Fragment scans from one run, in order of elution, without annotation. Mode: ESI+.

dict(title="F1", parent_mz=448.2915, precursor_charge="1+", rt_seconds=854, mass_to_charge=np.array([106.8858, 140.1430, 207.1003, 249.2679, 295.1890, 299.8606, 306.1805, 309.2769, 336.2863, 384.8836, 390.2378, 392.3753, 392.6987, 444.4419]), RelativeIntensity=np.array([49, 1000, 128, 46, 45, 41, 80, 140, 110, 46, 351, 48, 42, 41]))

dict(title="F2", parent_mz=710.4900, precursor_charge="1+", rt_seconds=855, mass_to_charge=np.array([90.0629, 121.0645, 131.0701, 133.0856, 134.0889, 147.0800, 165.0907, 166.0941, 177.1115, 233.1888, 234.1925, 277.2159, 278.2187, 279.2214]), RelativeIntensity=np.array([170, 203, 111, 1000, 327, 130, 171, 111, 209, 361, 252, 420, 464, 224]))

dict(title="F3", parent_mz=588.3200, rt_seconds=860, mass_to_charge=np.array([133.0646, 135.0802, 136.0835, 173.0956, 285.1479, 286.1514, 287.1540, 325.1790, 326.1825, 327.1855, 420.2242, 421.2270, 571.2946]), RelativeIntensity=np.array([50, 345, 182, 34, 90, 137, 86, 68, 141, 107, 37, 56, 1000]))

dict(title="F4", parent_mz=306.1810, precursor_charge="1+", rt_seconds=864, mass_to_charge=np.array([222.1166, 223.1088, 224.0179, 250.3075, 260.2940, 262.2946, 272.2750, 278.2206, 287.2901, 288.2602, 289.2477]), RelativeIntensity=np.array([627, 1000, 34, 79, 56, 35, 48, 59, 138, 494, 153]))

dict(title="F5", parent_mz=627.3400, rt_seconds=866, mass_to_charge=np.array([309.1717, 341.3942, 489.4503, 515.4968, 527.0745, 539.5377, 567.4180, 569.5273, 583.3771, 591.6749, 595.5061, 609.4802, 610.3746, 619.0524]), RelativeIntensity=np.array([206, 661, 555, 211, 178, 203, 375, 207, 158, 160, 541, 1000, 489, 310]))

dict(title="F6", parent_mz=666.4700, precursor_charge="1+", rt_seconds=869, mass_to_charge=np.array([90.0628, 121.0645, 133.0855, 134.0889, 147.0798, 165.0904, 177.1113, 233.1891, 234.1924, 277.2154, 278.2186, 279.2218, 564.3710, 582.3814]), RelativeIntensity=np.array([153, 183, 1000, 334, 131, 174, 224, 272, 252, 400, 448, 291, 376, 351]))

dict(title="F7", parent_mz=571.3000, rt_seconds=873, mass_to_charge=np.array([107.0490, 133.0645, 135.0801, 136.0834, 137.0865, 173.0956, 174.0987, 285.1477, 286.1512, 287.1540, 325.1789, 326.1823, 327.1850, 571.2954]), RelativeIntensity=np.array([56, 101, 1000, 514, 60, 111, 73, 179, 296, 153, 126, 320, 197, 152]))

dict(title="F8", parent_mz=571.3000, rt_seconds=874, mass_to_charge=np.array([135.0739, 136.1044, 265.2235, 266.1734, 285.1732, 286.1748, 287.1860, 325.2265, 326.2191, 327.2437, 328.2386, 329.2596, 459.3911, 553.4683]), RelativeIntensity=np.array([522, 223, 244, 277, 665, 882, 290, 542, 1000, 763, 509, 260, 215, 233]))

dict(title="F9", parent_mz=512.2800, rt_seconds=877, mass_to_charge=np.array([227.2020, 495.4171, 503.8737, 504.5276]), RelativeIntensity=np.array([145, 289, 1000, 36]))

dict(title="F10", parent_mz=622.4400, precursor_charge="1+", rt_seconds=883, mass_to_charge=np.array([90.0630, 121.0647, 133.0858, 134.0891, 147.0802, 165.0907, 166.0941, 177.1117, 233.1897, 234.1928, 235.1961, 277.2161, 278.2191, 279.2223]), RelativeIntensity=np.array([117, 239, 1000, 346, 144, 261, 160, 219, 300, 279, 128, 429, 506, 329]))

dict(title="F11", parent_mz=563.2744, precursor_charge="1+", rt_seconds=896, mass_to_charge=np.array([450.4211, 489.4012, 503.4861, 504.5504, 505.4979, 517.3510, 518.4622, 527.5748, 533.4241, 544.3863, 545.4457, 546.4409, 554.2498, 554.9995]), RelativeIntensity=np.array([287, 120, 285, 128, 410, 142, 121, 147, 243, 127, 1000, 271, 144, 219]))

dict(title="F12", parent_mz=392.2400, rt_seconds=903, mass_to_charge=np.array([306.1806, 307.1836, 308.1860, 309.1709, 364.2490, 392.2436]), RelativeIntensity=np.array([130, 404, 536, 22, 20, 1000]))

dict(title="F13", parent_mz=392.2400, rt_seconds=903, mass_to_charge=np.array([224.1380, 306.2549, 307.2414, 308.2264, 309.2625, 363.3224, 374.3407]), RelativeIntensity=np.array([33, 272, 1000, 468, 58, 56, 85]))

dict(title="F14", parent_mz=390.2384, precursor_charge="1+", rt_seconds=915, mass_to_charge=np.array([223.1181, 306.2018, 307.1588, 362.2584]), RelativeIntensity=np.array([34, 1000, 182, 59]))

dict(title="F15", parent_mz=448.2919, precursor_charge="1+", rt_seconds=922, mass_to_charge=np.array([95.0852, 121.0646, 133.0857, 177.1115, 210.1480, 227.1999, 279.2304, 306.1810, 390.2370]), RelativeIntensity=np.array([48, 68, 265, 72, 49, 1000, 35, 80, 186]))

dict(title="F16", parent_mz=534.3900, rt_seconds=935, mass_to_charge=np.array([90.0630, 121.0645, 133.0856, 134.0890, 165.0904, 166.0939, 177.1116, 178.1152, 277.2157, 278.2188, 279.2220, 404.2350, 405.2376, 517.3617]), RelativeIntensity=np.array([162, 195, 1000, 396, 312, 229, 275, 176, 316, 397, 413, 309, 601, 608]))

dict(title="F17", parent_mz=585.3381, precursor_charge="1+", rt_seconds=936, mass_to_charge=np.array([115.0387, 123.1166, 159.0648, 176.0913, 202.1068, 216.1224, 227.1998, 242.1381, 324.2163, 331.1856, 371.2169, 397.2324, 538.3362, 585.3370]), RelativeIntensity=np.array([40, 360, 53, 51, 130, 1000, 53, 51, 140, 52, 727, 45, 34, 287]))

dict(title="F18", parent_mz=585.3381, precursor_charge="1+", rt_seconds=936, mass_to_charge=np.array([216.1718, 227.2195, 298.2469, 331.3363, 371.2308, 371.9154, 397.3107, 416.2874, 453.4552, 538.4114, 567.4435]), RelativeIntensity=np.array([518, 35, 82, 49, 1000, 58, 33, 34, 57, 111, 35]))

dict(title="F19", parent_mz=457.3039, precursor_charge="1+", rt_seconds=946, mass_to_charge=np.array([288.1205, 339.2883, 397.2618, 399.2474, 401.1803, 425.3597, 439.3046]), RelativeIntensity=np.array([30, 31, 64, 1000, 37, 35, 183]))

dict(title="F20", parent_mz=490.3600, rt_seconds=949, mass_to_charge=np.array([104.1068, 121.0648, 133.0857, 134.0891, 165.0905, 166.0939, 177.1118, 277.2155, 278.2182, 279.2216, 360.2086, 361.2109, 431.2155, 473.3368]), RelativeIntensity=np.array([563, 209, 730, 301, 374, 271, 173, 263, 327, 295, 568, 1000, 946, 533]))

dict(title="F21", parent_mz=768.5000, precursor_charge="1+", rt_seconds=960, mass_to_charge=np.array([103.0388, 104.0421, 105.0428, 121.0644, 133.0856, 147.0646, 147.0800, 165.0905, 233.1890, 234.1926, 235.1957, 277.2155, 278.2186, 279.2220]), RelativeIntensity=np.array([1000, 180, 66, 64, 54, 89, 54, 59, 105, 90, 35, 124, 123, 60]))

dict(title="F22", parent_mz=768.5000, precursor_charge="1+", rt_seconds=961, mass_to_charge=np.array([235.1316, 236.0695, 277.2240, 278.2428, 279.1693, 280.2139, 321.3050, 322.2523, 323.1897, 368.2587, 638.5109, 639.4933, 750.6863, 751.5872]), RelativeIntensity=np.array([204, 125, 230, 187, 194, 64, 122, 82, 88, 64, 82, 135, 213, 1000]))

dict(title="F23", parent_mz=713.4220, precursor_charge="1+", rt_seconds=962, mass_to_charge=np.array([123.1168, 159.0650, 166.1588, 216.1227, 242.1383, 298.2010, 499.3008, 713.4218]), RelativeIntensity=np.array([134, 50, 34, 1000, 58, 222, 167, 302]))

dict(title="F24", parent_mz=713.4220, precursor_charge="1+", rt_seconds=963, mass_to_charge=np.array([159.0946, 216.1103, 242.1151, 298.1684, 416.2442, 459.2868, 499.3383, 500.0687, 525.3740, 538.4003, 581.4302, 695.6074]), RelativeIntensity=np.array([42, 810, 38, 538, 149, 31, 1000, 32, 30, 79, 517, 31]))

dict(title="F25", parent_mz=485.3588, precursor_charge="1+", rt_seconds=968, mass_to_charge=np.array([184.2070, 300.2858, 409.4227, 411.2854, 424.3520, 425.2435, 427.3519, 439.3511, 449.3514, 453.4070, 466.3678, 467.3772, 468.4076, 485.3641]), RelativeIntensity=np.array([72, 73, 105, 145, 73, 289, 399, 76, 159, 180, 173, 1000, 601, 566]))

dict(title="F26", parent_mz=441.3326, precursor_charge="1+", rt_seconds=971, mass_to_charge=np.array([269.2737, 283.3017, 311.2739, 319.1875, 325.2289, 367.1633, 381.3254, 383.3330, 392.0275, 395.3856, 405.3203, 409.1469, 423.2082, 424.3142]), RelativeIntensity=np.array([108, 173, 89, 200, 99, 104, 423, 218, 557, 123, 109, 93, 1000, 552]))

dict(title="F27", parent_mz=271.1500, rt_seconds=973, mass_to_charge=np.array([93.0699, 121.0646, 133.0857, 147.0802, 163.1115, 165.0907, 215.1426, 253.1947]), RelativeIntensity=np.array([94, 1000, 113, 69, 36, 275, 69, 43]))

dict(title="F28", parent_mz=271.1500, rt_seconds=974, mass_to_charge=np.array([89.0913, 121.1060, 133.0832, 147.0988, 163.1256, 165.0976, 177.0981, 183.1158, 209.1514, 215.1549, 227.1956, 229.1905, 243.2925, 253.2050]), RelativeIntensity=np.array([237, 81, 281, 34, 44, 1000, 354, 168, 591, 146, 127, 35, 70, 171]))

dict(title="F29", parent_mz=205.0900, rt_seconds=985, mass_to_charge=np.array([95.1183, 119.1358, 121.1361, 123.0924, 131.1085, 133.1255, 135.1381, 145.0894, 148.0922, 149.1151, 159.1099, 200.0876]), RelativeIntensity=np.array([33, 47, 161, 81, 31, 50, 493, 92, 41, 1000, 107, 48]))

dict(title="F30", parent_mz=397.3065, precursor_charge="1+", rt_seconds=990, mass_to_charge=np.array([149.1672, 163.1363, 207.2191, 257.2718, 309.3564, 323.2914, 337.3016, 339.3164, 341.3624, 351.3474, 361.3062, 365.3613, 379.2764, 380.4026]), RelativeIntensity=np.array([37, 46, 41, 65, 56, 45, 195, 37, 75, 83, 80, 83, 1000, 94]))

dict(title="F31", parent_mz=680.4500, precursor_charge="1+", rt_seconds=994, mass_to_charge=np.array([103.0387, 104.0420, 105.0427, 121.0644, 147.0801, 165.0903, 233.1891, 234.1924, 235.1960, 277.2152, 278.2181, 279.2221, 393.2087, 495.2763]), RelativeIntensity=np.array([1000, 176, 75, 92, 46, 53, 108, 107, 50, 78, 93, 50, 48, 52]))

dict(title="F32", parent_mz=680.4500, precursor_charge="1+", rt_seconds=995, mass_to_charge=np.array([235.0912, 236.0825, 277.2160, 278.1906, 279.1475, 280.1546, 321.2135, 322.2532, 323.2088, 549.4792, 550.3478, 551.3395, 662.5226, 663.5099]), RelativeIntensity=np.array([403, 217, 367, 341, 278, 120, 193, 280, 189, 124, 374, 269, 846, 1000]))

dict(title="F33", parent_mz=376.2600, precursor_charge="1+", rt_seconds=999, mass_to_charge=np.array([251.2632, 293.2201, 302.3383, 317.3452, 340.3713, 341.3189, 358.3348, 359.1814]), RelativeIntensity=np.array([44, 211, 92, 36, 40, 62, 1000, 233]))

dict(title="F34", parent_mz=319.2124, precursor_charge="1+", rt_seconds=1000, mass_to_charge=np.array([137.1692, 149.1937, 165.1628, 191.1674, 197.1703, 207.0721, 217.1653, 219.2600, 259.3170, 263.2039, 273.3012, 283.3535, 287.2688, 301.2672]), RelativeIntensity=np.array([42, 84, 52, 66, 667, 121, 49, 58, 53, 573, 82, 110, 46, 1000]))

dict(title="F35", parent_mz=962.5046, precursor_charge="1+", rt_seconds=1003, mass_to_charge=np.array([209.0771, 493.3117, 777.4508, 944.7834, 945.6138]), RelativeIntensity=np.array([53, 774, 1000, 93, 263]))

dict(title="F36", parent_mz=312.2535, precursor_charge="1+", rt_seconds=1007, mass_to_charge=np.array([183.0917, 183.8459, 281.3164, 294.3128, 295.3251]), RelativeIntensity=np.array([1000, 31, 114, 92, 43]))

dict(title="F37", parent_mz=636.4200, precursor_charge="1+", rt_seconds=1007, mass_to_charge=np.array([103.0388, 104.0421, 105.0429, 121.0644, 133.0856, 147.0647, 165.0904, 166.0938, 233.1893, 234.1925, 235.1959, 277.2156, 278.2189, 279.2219]), RelativeIntensity=np.array([1000, 224, 102, 83, 43, 85, 93, 54, 92, 75, 42, 133, 140, 97]))

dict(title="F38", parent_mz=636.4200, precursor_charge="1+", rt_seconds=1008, mass_to_charge=np.array([235.1625, 236.1363, 237.1531, 277.2489, 278.2518, 279.2334, 280.1834, 321.2370, 322.3342, 323.2794, 506.3940, 507.3794, 618.3947, 619.5114]), RelativeIntensity=np.array([222, 126, 70, 195, 196, 216, 82, 123, 140, 141, 272, 479, 152, 1000]))

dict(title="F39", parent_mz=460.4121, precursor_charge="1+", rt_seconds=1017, mass_to_charge=np.array([140.1272, 321.3395, 347.2439, 348.3301, 349.3094, 404.3040, 425.3307, 442.3630, 443.3493, 445.2998, 451.4733]), RelativeIntensity=np.array([79, 341, 61, 1000, 96, 94, 42, 212, 189, 45, 34]))

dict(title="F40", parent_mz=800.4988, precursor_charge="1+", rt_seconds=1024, mass_to_charge=np.array([227.1423, 487.4109, 531.4613, 701.0210, 783.5107, 791.8171, 800.4906]), RelativeIntensity=np.array([1000, 114, 57, 51, 667, 48, 47]))

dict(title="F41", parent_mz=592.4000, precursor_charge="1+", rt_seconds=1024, mass_to_charge=np.array([103.0389, 104.0422, 105.0429, 121.0646, 122.0679, 147.0648, 147.0799, 165.0907, 166.0940, 233.1892, 234.1930, 277.2159, 278.2188, 279.2218]), RelativeIntensity=np.array([1000, 218, 75, 103, 47, 72, 51, 86, 61, 87, 79, 105, 118, 92]))

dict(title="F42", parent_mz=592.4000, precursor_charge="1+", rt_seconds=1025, mass_to_charge=np.array([235.1142, 236.1028, 277.2267, 278.2195, 279.1891, 280.1170, 321.2635, 322.2537, 323.2303, 461.2782, 462.2798, 463.2816, 574.4927, 575.4536]), RelativeIntensity=np.array([259, 174, 181, 247, 227, 108, 131, 172, 156, 165, 583, 782, 347, 1000]))

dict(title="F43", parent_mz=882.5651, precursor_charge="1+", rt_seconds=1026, mass_to_charge=np.array([216.1478, 298.2037, 385.2896, 467.3999, 499.3520, 581.4315, 585.4198, 668.5308, 699.4536, 731.5735, 750.6298, 795.5935, 864.6285, 865.6437]), RelativeIntensity=np.array([89, 410, 432, 601, 399, 1000, 194, 582, 479, 213, 900, 72, 67, 248]))

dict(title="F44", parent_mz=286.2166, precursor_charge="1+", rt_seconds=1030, mass_to_charge=np.array([168.2032, 177.1591, 226.2328, 227.2228, 229.2711, 230.1964, 250.3031, 257.2628, 258.3067, 268.1993, 269.2289, 270.9362]), RelativeIntensity=np.array([38, 63, 83, 63, 37, 50, 39, 54, 30, 1000, 439, 35]))

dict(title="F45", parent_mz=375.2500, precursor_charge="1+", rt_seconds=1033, mass_to_charge=np.array([207.1362, 234.1232, 259.1438, 274.1673, 291.1938, 318.1809, 332.2327, 375.2506]), RelativeIntensity=np.array([89, 36, 49, 49, 1000, 88, 40, 340]))

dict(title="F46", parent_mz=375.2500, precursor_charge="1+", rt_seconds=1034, mass_to_charge=np.array([217.0803, 259.1208, 274.1907, 290.2710, 291.1989, 292.1335, 317.2199, 318.1914, 331.3307, 357.2587, 358.2843]), RelativeIntensity=np.array([35, 284, 700, 34, 1000, 82, 193, 192, 81, 78, 31]))

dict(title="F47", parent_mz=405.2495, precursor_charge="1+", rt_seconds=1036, mass_to_charge=np.array([135.0662, 291.1936, 303.1809, 321.1913, 375.2507, 405.2494]), RelativeIntensity=np.array([30, 213, 1000, 105, 608, 36]))

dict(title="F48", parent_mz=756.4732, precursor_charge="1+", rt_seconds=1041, mass_to_charge=np.array([227.2058, 487.4241, 656.9624, 657.6229, 739.4755, 747.7592]), RelativeIntensity=np.array([1000, 124, 184, 52, 811, 114]))

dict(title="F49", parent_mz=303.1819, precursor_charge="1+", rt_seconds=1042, mass_to_charge=np.array([135.0489, 163.1503, 201.0938, 215.1494, 219.1038, 220.1164, 229.1905, 233.2068, 243.2222, 247.1348, 257.2039, 261.1550, 275.3042, 285.1996]), RelativeIntensity=np.array([134, 69, 108, 77, 468, 180, 94, 106, 108, 240, 204, 95, 94, 1000]))

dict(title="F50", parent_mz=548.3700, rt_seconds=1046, mass_to_charge=np.array([165.0788, 209.1443, 235.1549, 236.1425, 277.2530, 278.2637, 279.2363, 322.3093, 417.3176, 418.2963, 419.2751, 505.2919, 530.4251, 531.4355]), RelativeIntensity=np.array([79, 65, 174, 140, 112, 172, 105, 93, 377, 1000, 640, 70, 547, 486]))

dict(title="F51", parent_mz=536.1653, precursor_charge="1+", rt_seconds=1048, mass_to_charge=np.array([149.0444, 167.0550, 221.0836, 223.0629, 225.0422, 239.0939, 281.0505, 299.0610, 326.9649, 341.0168, 344.9753, 359.0276, 415.0354, 503.1056]), RelativeIntensity=np.array([508, 153, 100, 100, 40, 63, 590, 1000, 42, 84, 203, 157, 464, 31]))

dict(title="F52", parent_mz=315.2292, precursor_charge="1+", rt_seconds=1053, mass_to_charge=np.array([149.1722, 193.2074, 195.1772, 209.1773, 215.2733, 231.1560, 245.2816, 255.1486, 259.2065, 273.3095, 279.1189, 287.2521, 297.2770, 298.2907]), RelativeIntensity=np.array([222, 133, 113, 169, 103, 295, 788, 184, 293, 164, 253, 195, 1000, 243]))

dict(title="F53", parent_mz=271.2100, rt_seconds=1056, mass_to_charge=np.array([163.1143, 187.1642, 197.1194, 199.1659, 201.1456, 211.1797, 213.1427, 215.1105, 215.9242, 227.1627, 229.1391, 241.2393, 243.2298, 253.1839]), RelativeIntensity=np.array([72, 68, 64, 59, 74, 67, 182, 1000, 49, 67, 105, 65, 198, 667]))

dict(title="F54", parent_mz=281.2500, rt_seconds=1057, mass_to_charge=np.array([155.0921, 165.0897, 169.1126, 207.0681, 223.1610, 225.1215, 235.1609, 245.2002, 246.2802, 263.2184, 264.1675]), RelativeIntensity=np.array([43, 34, 41, 54, 35, 30, 158, 207, 31, 1000, 114]))

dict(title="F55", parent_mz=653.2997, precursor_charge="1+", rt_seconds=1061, mass_to_charge=np.array([541.2402, 579.2875, 581.2750, 597.2939, 635.3358]), RelativeIntensity=np.array([169, 100, 34, 1000, 162]))

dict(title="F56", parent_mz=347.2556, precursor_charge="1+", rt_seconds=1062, mass_to_charge=np.array([245.1400, 277.2046, 315.2261, 315.8498, 329.2691]), RelativeIntensity=np.array([40, 113, 1000, 45, 98]))

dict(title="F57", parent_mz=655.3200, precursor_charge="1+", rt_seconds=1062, mass_to_charge=np.array([165.0905, 175.0150, 181.0255, 227.0463, 231.0773, 257.0569, 283.1087, 313.1192, 369.1819, 487.1267, 542.1769, 543.1887, 598.2383, 599.2504]), RelativeIntensity=np.array([64, 92, 361, 111, 64, 73, 226, 641, 575, 242, 82, 1000, 70, 444]))

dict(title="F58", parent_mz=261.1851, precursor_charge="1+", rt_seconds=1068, mass_to_charge=np.array([135.0884, 139.1665, 149.1349, 163.1475, 175.1841, 177.1701, 187.2242, 191.1873, 201.2271, 203.1501, 205.1709, 219.1982, 225.2793, 243.2500]), RelativeIntensity=np.array([290, 50, 342, 439, 54, 646, 85, 230, 117, 81, 188, 57, 36, 1000]))

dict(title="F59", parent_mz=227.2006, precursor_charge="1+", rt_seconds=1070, mass_to_charge=np.array([95.1276, 111.1077, 133.1288, 151.1293, 153.0208, 167.1847, 168.2096, 169.1370, 181.2260, 185.2084, 191.1927, 199.2311, 209.1612, 210.1710]), RelativeIntensity=np.array([37, 42, 40, 83, 41, 86, 37, 222, 104, 59, 466, 57, 1000, 47]))

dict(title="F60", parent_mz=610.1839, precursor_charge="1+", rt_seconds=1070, mass_to_charge=np.array([149.0445, 167.0549, 221.0836, 225.0423, 239.0941, 266.9983, 281.0505, 285.0090, 299.0610, 344.9756, 355.0689, 400.9837, 415.0357, 418.9944]), RelativeIntensity=np.array([453, 130, 508, 65, 330, 126, 308, 966, 455, 158, 1000, 257, 91, 160]))

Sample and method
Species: Homo sapiens
Acquired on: LTQ Orbitrap Velos
Preparation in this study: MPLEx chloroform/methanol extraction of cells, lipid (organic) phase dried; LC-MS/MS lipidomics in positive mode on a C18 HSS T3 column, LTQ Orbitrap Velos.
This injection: time: 24 h; method: lipidomics LC-MS/MS, HSST3 column, positive mode; treatment: icMERS-CoV infection; material: primary lung fibroblasts
Title: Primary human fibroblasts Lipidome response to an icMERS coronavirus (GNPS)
